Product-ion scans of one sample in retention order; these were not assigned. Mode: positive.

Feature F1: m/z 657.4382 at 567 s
(117.088 : 76), (123.038 : 94), (137.054 : 71), (175.128 : 72), (181.078 : 66), (193.078 : 48), (197.073 : 69), (209.075 : 63), (237.104 : 47), (251.118 : 49), (329.151 : 72), (389.240 : 70), (425.254 : 51), (447.284 : 48), (563.363 : 54), (621.404 : 56), (654.079 : 100), (654.409 : 68)

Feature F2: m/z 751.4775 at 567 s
(87.041 : 3), (89.057 : 3), (117.088 : 9), (123.038 : 8), (123.078 : 4), (133.083 : 7), (137.054 : 4), (157.119 : 4), (175.130 : 6), (181.079 : 5), (197.072 : 6), (209.072 : 5), (211.088 : 3), (237.104 : 4), (255.116 : 6), (447.281 : 4), (505.319 : 4), (751.475 : 100)

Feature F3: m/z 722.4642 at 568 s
(117.088 : 6), (123.039 : 4), (133.083 : 4), (137.054 : 4), (157.118 : 4), (175.129 : 4), (177.109 : 4), (181.078 : 3), (195.095 : 3), (197.074 : 5), (209.074 : 4), (255.113 : 3), (329.151 : 4), (403.185 : 3), (719.451 : 4), (719.693 : 3), (719.942 : 4), (722.459 : 100)

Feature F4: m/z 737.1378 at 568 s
(89.057 : 5), (99.079 : 4), (115.073 : 5), (117.087 : 7), (123.039 : 3), (133.082 : 5), (137.054 : 4), (157.117 : 3), (175.128 : 7), (193.079 : 3), (197.075 : 4), (211.089 : 3), (233.170 : 3), (255.116 : 3), (389.240 : 3), (447.280 : 3), (505.320 : 3), (737.136 : 100)

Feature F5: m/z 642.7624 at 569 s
(117.088 : 45), (123.039 : 100), (137.053 : 54), (175.127 : 44), (181.079 : 51), (193.078 : 37), (197.074 : 66), (209.074 : 51), (211.089 : 38), (221.109 : 37), (255.112 : 38), (329.147 : 47), (341.149 : 41), (389.241 : 39), (447.284 : 37), (505.322 : 40), (639.399 : 85), (639.742 : 39)

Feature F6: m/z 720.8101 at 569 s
(99.078 : 47), (115.073 : 42), (117.088 : 84), (123.038 : 100), (133.082 : 78), (137.054 : 53), (175.128 : 80), (195.093 : 41), (197.074 : 71), (211.089 : 42), (233.169 : 43), (295.143 : 53), (329.149 : 60), (389.239 : 43), (447.279 : 45), (717.111 : 42), (717.447 : 61), (717.786 : 64)

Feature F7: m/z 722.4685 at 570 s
(87.043 : 3), (99.079 : 3), (115.074 : 4), (117.089 : 5), (123.039 : 5), (133.084 : 4), (137.056 : 3), (175.129 : 5), (181.082 : 3), (197.075 : 4), (233.168 : 3), (237.105 : 3), (329.152 : 3), (389.244 : 3), (447.286 : 3), (505.326 : 3), (563.365 : 3), (722.464 : 100)

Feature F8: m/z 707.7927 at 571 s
(87.043 : 3), (115.073 : 3), (117.089 : 6), (123.040 : 5), (133.083 : 4), (137.054 : 3), (175.128 : 5), (181.081 : 3), (193.081 : 3), (195.096 : 3), (197.076 : 4), (207.096 : 3), (255.114 : 4), (267.116 : 3), (329.151 : 4), (389.239 : 4), (447.278 : 3), (707.788 : 100)

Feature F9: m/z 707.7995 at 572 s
(87.044 : 4), (99.079 : 4), (115.075 : 4), (117.090 : 7), (123.039 : 4), (133.084 : 3), (137.055 : 4), (157.120 : 3), (175.133 : 5), (181.083 : 3), (195.096 : 3), (197.076 : 4), (255.119 : 4), (329.155 : 3), (389.248 : 3), (447.287 : 5), (563.378 : 3), (707.794 : 100)

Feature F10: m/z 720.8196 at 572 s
(117.089 : 31), (123.041 : 27), (133.085 : 23), (137.057 : 20), (175.132 : 24), (197.077 : 17), (211.091 : 20), (255.117 : 20), (389.248 : 23), (447.292 : 26), (505.331 : 25), (563.368 : 18), (621.417 : 22), (679.456 : 19), (717.127 : 73), (717.463 : 100), (717.793 : 75), (718.125 : 30)

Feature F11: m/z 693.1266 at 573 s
(89.060 : 3), (108.085 : 2), (117.090 : 5), (123.040 : 3), (133.085 : 4), (137.055 : 2), (157.121 : 3), (175.132 : 5), (181.084 : 3), (193.084 : 3), (197.077 : 3), (209.077 : 2), (255.119 : 3), (329.154 : 4), (389.242 : 3), (447.282 : 5), (563.370 : 3), (693.121 : 100)

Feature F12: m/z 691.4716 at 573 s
(99.080 : 65), (115.074 : 55), (117.090 : 94), (123.041 : 90), (133.084 : 63), (137.057 : 58), (157.121 : 63), (175.132 : 69), (181.083 : 56), (255.119 : 77), (329.155 : 100), (389.244 : 61), (447.282 : 59), (505.323 : 81), (563.370 : 56), (679.459 : 57), (688.110 : 97), (688.447 : 76)

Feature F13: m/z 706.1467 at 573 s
(115.076 : 32), (117.090 : 47), (123.041 : 35), (157.121 : 24), (175.130 : 26), (197.077 : 25), (255.121 : 27), (329.156 : 33), (389.247 : 40), (393.208 : 24), (447.288 : 36), (505.332 : 45), (563.372 : 23), (621.413 : 36), (702.455 : 100), (702.788 : 100), (703.118 : 50), (703.455 : 27)

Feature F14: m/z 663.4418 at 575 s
(99.080 : 4), (108.086 : 3), (117.089 : 8), (123.040 : 6), (137.056 : 6), (175.131 : 4), (177.112 : 4), (181.082 : 5), (195.099 : 4), (197.077 : 6), (209.079 : 4), (211.092 : 4), (255.118 : 4), (329.156 : 4), (447.296 : 5), (505.328 : 3), (661.527 : 4), (663.437 : 100)

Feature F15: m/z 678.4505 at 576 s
(99.081 : 3), (117.090 : 7), (123.041 : 5), (175.132 : 5), (197.075 : 3), (255.119 : 4), (313.194 : 3), (389.245 : 4), (425.260 : 4), (447.292 : 5), (505.332 : 4), (512.325 : 3), (563.377 : 3), (621.413 : 4), (675.434 : 4), (675.682 : 5), (675.932 : 4), (678.447 : 100)

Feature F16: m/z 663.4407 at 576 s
(87.043 : 3), (99.080 : 3), (115.075 : 4), (117.090 : 7), (123.041 : 7), (133.086 : 4), (137.058 : 4), (175.132 : 6), (197.077 : 3), (209.077 : 4), (255.117 : 3), (329.155 : 5), (371.237 : 3), (389.246 : 4), (447.290 : 5), (505.333 : 5), (519.331 : 3), (663.438 : 100)

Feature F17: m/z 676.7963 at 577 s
(115.075 : 46), (117.090 : 76), (123.041 : 51), (133.084 : 38), (175.133 : 63), (181.083 : 34), (197.077 : 59), (255.119 : 34), (329.154 : 42), (389.249 : 47), (447.293 : 47), (505.333 : 46), (563.373 : 39), (595.364 : 32), (621.412 : 36), (673.105 : 67), (673.436 : 100), (673.768 : 48)

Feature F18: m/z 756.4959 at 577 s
(89.060 : 2), (99.079 : 3), (115.074 : 2), (117.090 : 4), (123.040 : 4), (133.086 : 3), (137.057 : 3), (157.121 : 3), (175.131 : 3), (177.110 : 2), (181.082 : 2), (193.084 : 2), (197.077 : 3), (209.076 : 3), (237.107 : 3), (255.120 : 3), (753.481 : 2), (756.495 : 100)

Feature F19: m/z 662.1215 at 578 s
(115.074 : 47), (117.090 : 100), (123.042 : 75), (137.057 : 51), (157.121 : 46), (175.132 : 70), (195.099 : 48), (197.076 : 49), (255.117 : 55), (329.155 : 61), (389.250 : 79), (435.250 : 48), (447.292 : 76), (505.335 : 65), (563.373 : 45), (621.411 : 49), (658.765 : 75), (659.517 : 54)

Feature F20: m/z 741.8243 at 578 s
(89.059 : 2), (99.080 : 3), (117.090 : 5), (123.040 : 4), (133.085 : 4), (137.057 : 2), (175.130 : 3), (177.112 : 3), (181.084 : 2), (195.100 : 3), (209.077 : 2), (233.172 : 2), (237.108 : 2), (255.121 : 2), (267.120 : 2), (329.157 : 2), (396.239 : 2), (741.820 : 100)

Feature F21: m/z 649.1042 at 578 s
(117.090 : 7), (123.040 : 6), (133.085 : 3), (175.131 : 4), (181.082 : 4), (195.097 : 3), (197.077 : 3), (255.118 : 4), (329.155 : 4), (341.155 : 4), (389.246 : 4), (447.288 : 5), (449.268 : 3), (505.332 : 4), (563.372 : 3), (621.412 : 3), (647.512 : 3), (649.096 : 100)

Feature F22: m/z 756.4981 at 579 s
(89.059 : 2), (117.090 : 6), (123.040 : 5), (133.085 : 3), (157.121 : 3), (175.131 : 5), (181.084 : 3), (193.082 : 3), (195.097 : 2), (197.077 : 3), (211.092 : 2), (255.121 : 2), (267.117 : 2), (389.248 : 2), (447.290 : 2), (505.330 : 2), (563.369 : 2), (756.495 : 100)

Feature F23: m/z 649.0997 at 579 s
(99.080 : 4), (117.090 : 5), (123.041 : 5), (137.056 : 5), (175.131 : 4), (181.083 : 3), (195.096 : 4), (197.078 : 4), (255.119 : 4), (329.155 : 4), (389.250 : 6), (391.228 : 3), (439.277 : 4), (447.290 : 4), (505.333 : 5), (563.374 : 4), (621.414 : 3), (649.094 : 100)

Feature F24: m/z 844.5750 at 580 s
(117.089 : 4), (157.102 : 1), (157.121 : 2), (175.132 : 3), (186.122 : 2), (233.173 : 2), (389.248 : 3), (447.289 : 4), (448.291 : 1), (505.329 : 3), (563.373 : 4), (621.415 : 3), (622.416 : 1), (679.456 : 3), (737.497 : 3), (738.501 : 1), (795.537 : 2), (844.574 : 100)

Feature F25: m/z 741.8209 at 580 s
(87.043 : 3), (99.080 : 2), (115.075 : 2), (117.091 : 4), (123.040 : 2), (133.086 : 3), (137.056 : 2), (175.132 : 4), (177.112 : 2), (197.077 : 3), (253.102 : 2), (255.116 : 2), (329.153 : 2), (447.290 : 2), (549.339 : 2), (679.451 : 2), (737.492 : 2), (741.819 : 100)

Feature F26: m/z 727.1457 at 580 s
(87.043 : 2), (89.059 : 2), (115.074 : 3), (117.090 : 4), (123.041 : 3), (133.085 : 4), (137.056 : 3), (175.130 : 3), (177.111 : 2), (181.083 : 2), (197.076 : 2), (211.095 : 2), (233.173 : 3), (237.108 : 2), (329.154 : 2), (447.289 : 2), (723.461 : 3), (727.143 : 100)

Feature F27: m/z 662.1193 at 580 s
(117.090 : 27), (123.041 : 38), (137.056 : 23), (193.081 : 19), (195.098 : 20), (197.078 : 36), (255.118 : 22), (329.155 : 30), (341.154 : 18), (389.250 : 24), (447.290 : 24), (563.370 : 17), (658.429 : 42), (658.760 : 100), (659.095 : 83), (659.431 : 36), (659.517 : 28), (660.417 : 18)

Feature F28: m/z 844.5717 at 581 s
(99.079 : 1), (117.090 : 3), (157.102 : 2), (175.131 : 2), (186.122 : 2), (233.171 : 2), (331.208 : 1), (389.247 : 3), (447.289 : 4), (505.330 : 3), (563.369 : 4), (621.412 : 3), (622.416 : 2), (679.453 : 3), (680.455 : 2), (737.493 : 2), (795.533 : 2), (844.571 : 100)

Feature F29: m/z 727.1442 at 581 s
(87.043 : 2), (99.081 : 2), (117.090 : 7), (123.040 : 2), (133.083 : 2), (137.056 : 2), (157.121 : 2), (175.131 : 2), (195.097 : 2), (197.076 : 2), (209.077 : 2), (233.172 : 2), (389.243 : 2), (447.284 : 3), (563.371 : 2), (585.364 : 2), (723.474 : 2), (727.141 : 100)

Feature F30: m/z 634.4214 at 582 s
(117.089 : 4), (123.040 : 6), (175.130 : 4), (181.081 : 3), (195.097 : 3), (255.118 : 3), (329.156 : 7), (389.245 : 6), (417.258 : 3), (447.288 : 4), (505.329 : 4), (563.370 : 3), (621.411 : 4), (631.401 : 6), (631.649 : 9), (631.903 : 6), (632.152 : 3), (634.418 : 100)

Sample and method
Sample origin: Mus musculus
Acquired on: maXis
Preparation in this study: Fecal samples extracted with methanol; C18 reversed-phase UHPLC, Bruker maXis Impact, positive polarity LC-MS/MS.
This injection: method: C18 RP-UHPLC, positive mode, maXis Impact; extract: methanol; material: feces
Data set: SEED Mouse Fecal
Keywords: mouse, fecal, SEED
